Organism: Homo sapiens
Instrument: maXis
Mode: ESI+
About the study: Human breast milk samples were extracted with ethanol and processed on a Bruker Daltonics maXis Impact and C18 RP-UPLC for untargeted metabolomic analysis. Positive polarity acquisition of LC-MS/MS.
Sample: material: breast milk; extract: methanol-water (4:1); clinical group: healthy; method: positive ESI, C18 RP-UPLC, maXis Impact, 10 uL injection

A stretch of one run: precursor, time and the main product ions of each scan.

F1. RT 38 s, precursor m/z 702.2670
85.028 2.5 | 127.042 3.4 | 145.048 10.3 | 163.060 37.6 | 164.061 2.2 | 191.040 3.3 | 263.056 3.2 | 272.064 7.5 | 281.067 8.3 | 321.052 2.8 | 325.114 13.0 | 326.115 2.1 | 332.081 3.0 | 343.122 2.9 | 344.086 4.4 | 353.089 20.5 | 354.093 4.0 | 362.098 100.0 | 363.096 4.6 | 365.102 23.1 | 435.120 2.0

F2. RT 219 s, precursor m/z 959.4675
138.055 3.0 | 143.123 3.9 | 183.152 35.5 | 189.123 10.7 | 197.127 3.2 | 211.146 10.8 | 211.172 3.3 | 214.090 2.8 | 242.138 3.6 | 284.163 4.5 | 286.175 100.0 | 287.179 11.7 | 310.212 2.8 | 361.697 3.0 | 385.250 3.0 | 401.262 3.0 | 536.762 2.8 | 567.058 2.9 | 687.320 3.2 | 709.991 3.7 | 712.565 3.3 | 730.401 2.8 | 825.887 4.4 | 830.404 3.0 | 858.398 6.5 | 858.887 6.7 | 859.162 3.1 | 859.432 3.5 | 887.682 2.9 | 912.170 4.0 | 957.193 2.8

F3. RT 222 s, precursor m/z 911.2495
86.096 7.5 | 120.079 12.2 | 129.099 14.7 | 183.150 26.8 | 184.150 7.1 | 198.131 4.8 | 201.087 7.4 | 211.143 37.9 | 212.148 6.4 | 233.167 19.4 | 234.169 8.0 | 241.127 7.8 | 259.087 6.9 | 261.161 19.7 | 286.177 100.0 | 286.234 4.5 | 287.182 15.7 | 299.187 4.7 | 302.139 4.5 | 328.903 4.5 | 332.191 7.2 | 385.245 4.4 | 433.251 5.3 | 483.289 5.4 | 508.014 4.9 | 520.229 5.2 | 622.036 7.5 | 790.464 5.3 | 808.392 4.5 | 808.979 4.6 | 823.389 5.3 | 834.396 6.9 | 877.647 4.5 | 908.042 5.3

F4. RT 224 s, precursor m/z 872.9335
84.043 5.2 | 84.092 4.8 | 86.095 7.5 | 129.101 6.5 | 157.137 22.2 | 172.144 4.6 | 183.149 20.1 | 185.129 8.7 | 189.123 8.0 | 202.158 4.6 | 211.147 31.5 | 227.069 11.1 | 237.139 5.1 | 240.131 5.5 | 241.128 5.9 | 244.100 8.7 | 254.146 4.6 | 258.107 5.9 | 286.175 100.0 | 287.178 11.4 | 288.179 5.9 | 348.168 4.7 | 428.206 11.1 | 440.213 4.5 | 444.954 4.6 | 557.344 5.6 | 616.329 4.6 | 628.820 5.3 | 673.325 5.5 | 686.384 4.9 | 714.388 5.4 | 728.406 5.4 | 774.427 5.6

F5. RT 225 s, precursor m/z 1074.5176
86.099 10.6 | 126.055 5.7 | 183.150 11.4 | 184.151 5.9 | 187.145 6.5 | 189.094 7.1 | 211.142 32.5 | 286.176 100.0 | 287.180 35.5 | 346.127 6.8 | 347.105 6.8 | 347.128 7.3 | 552.275 6.9 | 567.348 6.1 | 610.216 6.7 | 622.018 7.1 | 644.014 9.8 | 701.783 6.4 | 774.350 7.1 | 774.683 8.1 | 781.180 8.5 | 792.874 6.8 | 793.763 8.6 | 825.574 6.2 | 829.224 8.4 | 834.073 6.0 | 845.725 6.6 | 862.991 7.6 | 880.813 5.8 | 896.755 6.1 | 910.723 9.0 | 936.767 7.7 | 945.765 9.3 | 978.784 5.7 | 979.131 7.8 | 979.444 6.6

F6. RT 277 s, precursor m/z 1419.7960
183.148 100.0 | 184.151 24.8 | 185.164 33.9 | 186.169 14.8 | 211.142 57.7 | 213.161 35.7 | 214.165 17.6 | 226.119 27.3 | 252.115 11.7 | 310.216 49.2 | 311.211 20.3 | 354.179 50.0 | 395.306 20.2 | 423.297 28.9 | 424.301 16.7 | 425.256 14.0 | 453.244 32.5 | 454.256 21.5 | 552.319 23.8 | 553.318 16.5 | 666.358 11.3 | 862.494 13.9 | 863.473 21.4 | 974.592 13.1 | 1144.655 14.4 | 1361.787 16.8 | 1362.514 11.7 | 1362.784 11.4 | 1394.812 12.0 | 1414.541 15.0 | 1414.813 47.0 | 1415.049 32.3 | 1415.277 11.4 | 1415.553 28.4 | 1415.792 16.9 | 1419.807 23.1

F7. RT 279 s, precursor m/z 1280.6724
169.097 63.0 | 183.148 35.0 | 211.142 61.4 | 217.135 32.2 | 226.119 58.9 | 227.105 28.8 | 233.125 46.4 | 261.129 31.5 | 268.165 62.8 | 282.181 42.5 | 324.229 27.3 | 340.164 61.1 | 344.194 28.8 | 367.237 81.2 | 410.238 85.9 | 437.220 29.4 | 453.246 38.0 | 454.238 26.4 | 465.211 50.8 | 473.237 62.6 | 480.319 29.2 | 550.305 36.8 | 566.331 67.7 | 578.304 48.2 | 677.395 34.1 | 795.431 30.1 | 1037.545 35.4 | 1038.051 42.3 | 1038.527 38.2 | 1135.603 84.0 | 1136.104 100.0 | 1136.607 94.6 | 1137.106 81.2 | 1143.620 30.5 | 1192.655 32.1 | 1243.020 26.6

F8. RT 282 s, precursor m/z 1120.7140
120.081 18.1 | 136.074 29.8 | 169.096 22.5 | 169.135 19.5 | 183.148 67.6 | 198.122 40.4 | 211.145 75.4 | 217.135 23.7 | 226.120 100.0 | 233.128 35.1 | 245.127 35.5 | 261.123 25.2 | 268.165 60.4 | 282.181 24.9 | 318.147 42.7 | 324.230 21.2 | 340.161 49.8 | 367.233 48.9 | 368.230 23.9 | 410.239 65.8 | 425.249 18.6 | 437.219 31.3 | 453.246 44.0 | 460.222 18.1 | 473.241 43.8 | 474.244 21.7 | 480.316 30.7 | 481.327 18.5 | 487.294 19.8 | 566.335 41.7 | 578.304 25.0 | 677.397 18.6 | 712.396 19.5 | 776.474 22.9 | 1037.545 22.2 | 1038.047 22.4

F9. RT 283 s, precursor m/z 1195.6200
169.097 48.6 | 183.150 63.4 | 197.128 22.6 | 198.126 21.6 | 211.144 66.5 | 217.133 30.6 | 226.120 100.0 | 233.130 25.0 | 245.130 28.0 | 268.164 46.8 | 282.182 22.5 | 318.146 44.1 | 339.242 22.3 | 340.163 41.3 | 344.202 22.5 | 367.235 63.2 | 410.240 60.4 | 411.236 23.9 | 437.218 31.3 | 453.243 36.0 | 460.225 22.8 | 465.212 39.6 | 473.239 60.7 | 480.313 35.5 | 566.331 50.0 | 578.299 49.1 | 776.461 24.2 | 965.451 23.1 | 1038.056 22.9 | 1038.542 33.1 | 1072.839 22.4 | 1126.872 26.8 | 1135.610 59.3 | 1136.104 86.3 | 1136.611 36.2 | 1137.115 26.4

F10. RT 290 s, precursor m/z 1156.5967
120.079 17.6 | 136.076 15.8 | 169.096 36.5 | 169.136 20.1 | 183.151 30.3 | 198.125 30.7 | 211.146 52.6 | 217.137 24.1 | 226.120 100.0 | 233.127 24.4 | 244.167 32.7 | 245.129 41.1 | 268.167 31.7 | 316.200 15.4 | 318.142 18.2 | 340.164 31.0 | 340.187 27.4 | 344.197 28.0 | 410.237 48.5 | 437.249 15.9 | 453.246 15.6 | 465.210 23.0 | 473.239 26.7 | 487.289 16.7 | 507.252 20.8 | 523.322 17.9 | 549.348 18.0 | 550.301 15.4 | 566.323 17.3 | 578.308 19.1 | 584.311 27.1 | 677.398 17.0 | 890.550 15.3 | 942.503 17.2 | 944.503 16.3 | 1088.858 16.4

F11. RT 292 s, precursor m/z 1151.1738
169.096 27.2 | 169.134 18.1 | 183.149 58.9 | 198.123 23.3 | 211.145 74.8 | 217.134 29.6 | 226.119 100.0 | 227.122 22.3 | 233.130 33.1 | 244.164 37.0 | 245.128 33.8 | 261.122 18.9 | 268.170 25.6 | 282.184 32.9 | 318.144 33.5 | 324.228 30.4 | 340.160 33.3 | 340.196 23.5 | 344.199 25.1 | 367.234 39.0 | 410.238 60.2 | 437.217 25.6 | 453.249 44.7 | 465.216 18.9 | 473.238 33.5 | 566.328 38.5 | 578.299 26.6 | 584.305 47.7 | 584.808 22.0 | 636.303 22.3 | 677.396 26.5 | 776.464 29.3 | 788.433 19.4 | 889.548 25.2 | 942.495 22.7 | 1127.128 20.0

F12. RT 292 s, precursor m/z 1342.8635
183.150 32.3 | 211.144 56.2 | 226.119 66.6 | 233.127 25.0 | 240.169 28.5 | 244.166 70.2 | 245.130 24.1 | 268.167 62.3 | 318.148 54.8 | 340.163 51.3 | 367.231 49.6 | 368.193 24.6 | 410.239 87.9 | 437.216 48.4 | 453.246 71.8 | 465.216 40.1 | 473.244 47.3 | 480.318 23.6 | 566.335 52.7 | 567.338 24.1 | 578.301 59.5 | 584.305 100.0 | 584.814 28.7 | 671.402 37.4 | 677.395 38.9 | 682.367 69.7 | 682.876 55.7 | 739.425 26.6 | 776.469 40.3 | 889.555 51.6 | 890.555 30.6 | 942.490 37.2 | 975.567 24.9 | 1167.608 25.0 | 1168.610 53.1 | 1169.624 28.1

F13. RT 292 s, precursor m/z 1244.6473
169.096 43.9 | 183.148 47.6 | 211.145 61.5 | 217.132 27.2 | 226.119 94.0 | 233.127 26.6 | 244.166 28.4 | 245.131 30.6 | 261.122 27.0 | 268.166 54.4 | 282.183 23.8 | 318.143 53.6 | 340.162 47.0 | 367.236 49.9 | 410.240 100.0 | 437.217 38.5 | 453.243 53.9 | 465.208 39.8 | 473.239 35.2 | 480.316 26.8 | 566.332 42.7 | 572.331 28.9 | 578.302 37.5 | 584.310 41.6 | 584.804 37.8 | 585.309 24.0 | 671.397 35.4 | 677.399 24.7 | 682.366 54.5 | 682.866 31.0 | 683.379 31.5 | 776.469 50.5 | 777.473 27.6 | 889.550 44.0 | 1167.606 36.4 | 1168.608 44.0

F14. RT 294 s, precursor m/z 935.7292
115.087 21.0 | 129.103 15.8 | 136.075 20.0 | 169.098 16.0 | 183.146 34.5 | 211.146 61.4 | 212.147 16.8 | 217.135 20.4 | 226.119 100.0 | 227.106 24.5 | 233.127 32.2 | 244.167 47.1 | 245.128 63.2 | 246.135 15.9 | 261.127 14.5 | 268.164 23.0 | 282.181 14.8 | 324.226 15.7 | 340.161 49.8 | 344.199 24.3 | 367.235 23.8 | 410.242 32.7 | 437.220 24.8 | 453.245 30.3 | 465.215 22.9 | 473.242 45.1 | 480.323 21.4 | 566.333 18.5 | 578.301 23.5 | 584.305 23.1 | 584.810 23.8 | 600.275 16.1 | 699.341 18.4 | 776.453 17.9 | 889.734 14.0 | 917.449 14.6

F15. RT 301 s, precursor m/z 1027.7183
115.083 22.2 | 159.093 8.7 | 181.097 9.3 | 183.150 37.5 | 197.130 11.7 | 198.122 18.0 | 211.145 30.9 | 217.138 12.1 | 226.118 100.0 | 226.156 9.5 | 227.121 13.3 | 243.145 8.8 | 245.131 16.9 | 257.125 20.5 | 309.157 12.9 | 323.167 13.6 | 327.167 12.2 | 344.191 8.6 | 354.179 8.9 | 366.140 9.2 | 388.163 9.1 | 397.224 10.9 | 410.239 9.5 | 426.225 8.9 | 436.255 24.0 | 444.245 8.9 | 453.238 15.6 | 485.291 8.8 | 507.220 9.5 | 509.303 9.8 | 511.287 16.8 | 624.370 14.5 | 683.372 10.7 | 687.381 21.0 | 688.384 14.7 | 1015.821 8.6

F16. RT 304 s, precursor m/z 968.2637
101.071 24.5 | 115.085 23.4 | 129.098 12.1 | 169.133 14.3 | 183.149 57.7 | 198.124 16.1 | 211.143 72.3 | 217.082 12.6 | 217.133 12.8 | 226.118 100.0 | 226.154 27.3 | 268.164 16.1 | 280.164 14.4 | 282.180 13.4 | 295.185 13.4 | 298.177 14.1 | 305.162 11.1 | 323.171 24.2 | 324.230 15.3 | 327.167 22.5 | 339.200 15.3 | 340.164 14.0 | 354.180 21.7 | 396.220 11.4 | 408.253 16.6 | 410.233 12.5 | 436.252 26.9 | 437.252 13.3 | 440.249 17.4 | 453.247 23.5 | 473.249 15.3 | 511.280 16.7 | 598.306 21.6 | 624.368 23.7 | 697.373 15.8 | 721.419 16.4

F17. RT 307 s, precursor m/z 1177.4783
110.069 13.2 | 115.085 11.4 | 136.077 27.4 | 169.135 15.0 | 183.114 13.2 | 183.147 40.2 | 198.126 20.6 | 211.145 31.5 | 212.150 11.6 | 217.134 15.6 | 226.119 100.0 | 227.122 17.6 | 245.128 15.4 | 282.179 12.4 | 295.171 11.7 | 323.174 30.1 | 339.205 13.1 | 341.179 31.9 | 408.260 19.5 | 411.244 13.0 | 422.236 11.7 | 436.258 28.6 | 440.252 15.4 | 453.246 22.8 | 533.309 12.7 | 534.361 11.6 | 598.299 19.0 | 626.379 14.5 | 887.470 13.3 | 1059.620 17.0 | 1173.385 12.9 | 1173.497 22.9 | 1173.604 13.6 | 1173.676 13.4 | 1173.737 20.5 | 1174.091 11.8

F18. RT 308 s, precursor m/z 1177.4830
101.069 13.3 | 115.085 12.2 | 136.074 28.0 | 159.093 23.6 | 169.097 20.4 | 169.137 13.5 | 183.152 21.1 | 198.125 22.2 | 211.144 58.2 | 226.119 100.0 | 227.120 30.8 | 309.156 16.2 | 323.173 36.3 | 327.165 26.0 | 339.205 16.0 | 340.167 15.4 | 341.184 22.1 | 344.197 12.8 | 354.175 14.0 | 356.188 13.0 | 410.238 18.0 | 436.264 25.4 | 440.248 22.5 | 453.254 13.6 | 566.324 13.5 | 624.380 17.1 | 636.306 12.6 | 691.402 12.1 | 697.366 16.2 | 965.101 13.5 | 1059.615 12.1 | 1143.643 14.9 | 1173.620 18.2 | 1173.681 17.4 | 1173.905 19.2 | 1175.656 12.0

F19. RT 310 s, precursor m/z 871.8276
86.095 12.5 | 115.086 21.5 | 120.079 14.7 | 129.101 14.9 | 136.075 18.8 | 169.136 14.5 | 183.150 57.6 | 197.132 11.1 | 198.124 30.7 | 200.139 12.9 | 211.142 47.8 | 217.134 18.6 | 226.118 100.0 | 226.153 14.6 | 227.119 25.2 | 233.127 12.6 | 240.099 11.5 | 245.129 20.0 | 261.120 11.3 | 268.166 12.7 | 282.181 11.9 | 309.158 19.3 | 323.173 25.7 | 325.188 11.6 | 327.166 16.2 | 339.201 16.9 | 340.163 12.3 | 354.178 27.6 | 367.232 17.6 | 422.239 15.7 | 436.246 18.2 | 453.249 20.4 | 467.262 13.1 | 578.303 11.7 | 624.368 13.2 | 750.415 11.7

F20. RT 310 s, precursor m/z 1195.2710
101.073 15.9 | 183.148 37.0 | 185.093 16.8 | 198.124 21.3 | 211.146 36.0 | 226.119 100.0 | 226.151 17.6 | 227.120 14.6 | 268.128 50.9 | 286.141 45.6 | 323.175 32.4 | 327.167 21.9 | 371.232 15.6 | 381.213 49.0 | 399.226 42.4 | 408.265 15.9 | 422.241 13.7 | 436.255 48.6 | 437.256 15.8 | 440.252 14.8 | 453.241 24.9 | 470.243 15.2 | 487.272 13.4 | 507.223 29.0 | 511.288 31.7 | 598.298 29.6 | 624.375 27.2 | 625.374 17.7 | 697.372 18.6 | 946.540 15.4 | 947.532 16.4 | 1059.618 32.3 | 1060.570 16.2 | 1060.628 20.0 | 1143.645 35.0 | 1144.667 18.8

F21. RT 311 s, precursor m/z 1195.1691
110.070 15.1 | 169.135 13.9 | 183.150 47.6 | 185.091 17.2 | 211.145 60.2 | 226.119 100.0 | 226.155 21.1 | 257.125 13.7 | 268.131 56.8 | 286.140 71.4 | 323.171 40.2 | 327.170 31.7 | 342.186 22.2 | 354.176 22.3 | 356.198 15.7 | 371.229 23.8 | 381.213 50.6 | 382.214 17.1 | 399.224 49.4 | 426.235 15.5 | 436.255 56.2 | 437.260 14.5 | 452.290 21.0 | 453.247 14.8 | 470.238 15.6 | 507.225 16.7 | 511.285 32.9 | 598.303 22.6 | 624.373 34.4 | 697.368 18.9 | 862.477 14.6 | 905.476 18.8 | 1059.616 20.3 | 1060.610 26.7 | 1143.649 34.5 | 1144.648 16.6

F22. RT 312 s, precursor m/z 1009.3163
115.088 17.5 | 120.080 12.7 | 131.117 12.6 | 136.076 12.9 | 183.149 47.7 | 197.129 17.9 | 198.124 37.2 | 211.142 47.5 | 212.148 13.7 | 217.132 19.7 | 226.118 100.0 | 227.118 18.1 | 245.127 17.0 | 257.124 31.6 | 261.123 13.4 | 268.132 12.8 | 268.163 18.5 | 323.174 19.8 | 324.226 24.1 | 325.185 14.6 | 327.165 27.8 | 339.203 17.7 | 340.176 18.8 | 344.201 14.6 | 354.173 14.4 | 367.235 17.8 | 388.166 16.0 | 408.254 22.4 | 410.238 20.8 | 436.254 31.5 | 470.244 12.9 | 473.232 12.7 | 507.228 13.3 | 511.293 17.5 | 578.306 16.1 | 624.370 18.6

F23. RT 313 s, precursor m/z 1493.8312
183.147 48.2 | 185.092 20.9 | 211.143 46.3 | 226.119 100.0 | 227.125 33.0 | 252.106 25.9 | 268.129 78.7 | 286.139 73.5 | 309.153 22.9 | 323.174 31.2 | 324.168 18.6 | 327.167 35.5 | 371.232 53.5 | 381.214 88.4 | 382.222 20.8 | 388.164 19.3 | 399.223 60.4 | 408.260 20.1 | 436.257 96.0 | 437.255 29.9 | 470.243 41.7 | 507.223 32.1 | 511.288 38.2 | 512.287 23.1 | 596.374 19.9 | 598.305 27.5 | 624.369 38.9 | 625.374 28.4 | 721.426 24.4 | 1059.611 23.2 | 1060.605 25.7 | 1060.926 30.3 | 1143.645 29.6 | 1259.688 29.3 | 1292.703 20.8 | 1293.382 28.0

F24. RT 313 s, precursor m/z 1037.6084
84.044 15.1 | 169.133 29.8 | 183.149 67.6 | 198.127 24.5 | 209.089 16.8 | 211.142 57.8 | 226.119 100.0 | 227.115 21.5 | 245.128 18.0 | 261.116 14.2 | 268.167 30.7 | 282.186 14.1 | 309.153 15.4 | 323.171 23.1 | 339.208 30.0 | 340.160 22.8 | 354.182 17.3 | 436.255 28.7 | 437.250 21.1 | 452.284 23.5 | 453.246 25.9 | 470.243 20.0 | 516.277 17.6 | 567.331 13.9 | 572.324 15.1 | 578.289 18.1 | 598.301 17.0 | 624.368 20.9 | 677.391 17.2 | 683.365 17.2 | 698.368 19.4 | 777.469 14.4 | 862.486 19.0 | 889.530 21.2 | 905.484 14.3 | 954.235 15.5

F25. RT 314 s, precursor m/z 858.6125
110.072 26.2 | 115.085 26.4 | 183.148 42.5 | 197.127 15.6 | 198.127 15.9 | 211.144 48.4 | 226.119 100.0 | 230.115 25.4 | 242.149 14.3 | 245.130 14.0 | 252.111 16.9 | 268.129 14.0 | 286.140 30.6 | 295.176 21.6 | 323.172 35.7 | 327.164 20.9 | 328.172 17.0 | 339.203 28.7 | 353.186 15.0 | 354.181 21.4 | 382.212 20.6 | 405.216 19.7 | 436.251 15.4 | 468.214 14.3 | 470.249 20.4 | 507.223 43.0 | 509.309 17.0 | 511.284 20.2 | 578.300 18.0 | 584.347 15.0 | 598.309 24.8 | 604.822 15.1 | 623.383 19.0 | 640.390 20.8 | 697.369 14.0 | 750.442 14.0

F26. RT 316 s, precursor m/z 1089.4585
101.069 17.0 | 169.133 33.2 | 183.148 49.5 | 185.090 16.9 | 198.124 21.9 | 211.143 48.4 | 226.119 100.0 | 226.153 18.1 | 227.123 15.3 | 257.123 14.0 | 268.131 66.7 | 286.138 60.4 | 298.178 17.0 | 323.172 45.3 | 327.166 21.5 | 339.200 14.6 | 354.178 26.5 | 371.229 21.3 | 381.213 26.6 | 382.210 14.1 | 399.225 29.5 | 426.233 17.2 | 436.256 31.8 | 453.247 24.0 | 470.254 15.3 | 493.272 14.0 | 507.222 14.5 | 511.287 25.6 | 552.310 20.6 | 572.326 20.4 | 598.298 30.4 | 624.371 30.9 | 697.372 17.4 | 729.396 13.7 | 862.472 15.9 | 946.538 15.2

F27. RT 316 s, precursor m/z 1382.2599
169.098 34.5 | 183.148 41.8 | 217.132 23.4 | 226.119 60.4 | 244.166 26.2 | 268.162 33.1 | 340.164 26.1 | 367.230 39.7 | 410.243 59.5 | 411.242 19.4 | 453.243 28.0 | 460.215 25.5 | 465.209 24.9 | 480.317 32.2 | 523.319 22.3 | 566.324 37.0 | 567.336 20.3 | 578.302 32.0 | 584.308 29.1 | 677.399 24.9 | 682.358 23.8 | 682.866 25.6 | 683.372 31.9 | 712.396 21.8 | 736.367 32.6 | 738.916 24.1 | 776.455 23.7 | 922.006 19.3 | 961.475 30.9 | 1167.605 48.3 | 1168.611 30.5 | 1284.710 34.2 | 1285.727 25.6 | 1363.721 100.0 | 1364.729 93.7 | 1365.728 25.0

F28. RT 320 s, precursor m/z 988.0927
110.071 36.2 | 183.148 55.6 | 184.152 18.0 | 211.144 66.6 | 226.122 100.0 | 227.124 34.4 | 245.127 20.5 | 280.167 20.1 | 282.179 20.4 | 294.179 15.9 | 309.156 37.1 | 323.170 27.9 | 325.196 19.0 | 340.159 18.2 | 354.175 49.4 | 388.178 18.7 | 408.259 18.0 | 436.249 29.4 | 437.258 17.6 | 444.250 25.3 | 448.235 24.3 | 453.242 34.5 | 475.781 17.9 | 511.288 25.0 | 512.293 21.1 | 583.836 20.1 | 598.307 31.0 | 624.367 32.5 | 631.370 15.5 | 640.367 15.2 | 658.363 21.1 | 663.395 21.7 | 697.363 18.1 | 784.448 17.0 | 903.008 16.2 | 946.536 17.2

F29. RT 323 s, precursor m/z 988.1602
110.072 22.1 | 126.055 15.3 | 129.103 21.7 | 137.077 16.5 | 155.081 15.1 | 169.131 14.8 | 181.095 16.8 | 183.149 37.7 | 198.122 37.9 | 207.092 14.8 | 211.142 26.7 | 226.118 100.0 | 226.158 24.6 | 240.099 20.4 | 257.125 23.6 | 282.190 19.0 | 309.154 15.5 | 323.175 42.8 | 324.176 18.7 | 354.183 33.1 | 388.168 19.3 | 436.248 19.3 | 440.261 18.5 | 448.225 17.9 | 453.242 29.2 | 470.258 16.2 | 508.226 16.5 | 535.321 14.6 | 598.294 27.6 | 599.302 15.1 | 624.373 23.6 | 640.377 23.0 | 649.450 15.5 | 660.871 19.7 | 697.378 15.6 | 955.524 16.9

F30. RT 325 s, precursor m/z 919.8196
101.070 20.2 | 110.073 24.3 | 115.085 31.8 | 159.096 22.3 | 169.131 26.1 | 183.149 41.6 | 198.126 30.2 | 211.144 60.1 | 212.140 17.8 | 226.119 100.0 | 227.115 24.3 | 233.130 23.6 | 245.129 26.7 | 261.124 22.0 | 268.165 17.4 | 309.153 21.9 | 323.172 39.5 | 327.167 17.9 | 354.177 21.3 | 371.146 24.6 | 379.179 21.1 | 453.251 22.6 | 470.244 23.6 | 484.263 15.3 | 507.223 18.1 | 511.290 15.5 | 552.327 20.2 | 578.298 25.0 | 624.379 25.6 | 631.371 19.0 | 696.378 17.4 | 697.363 21.3 | 753.458 18.0 | 873.552 18.1 | 874.553 17.4 | 917.477 15.6
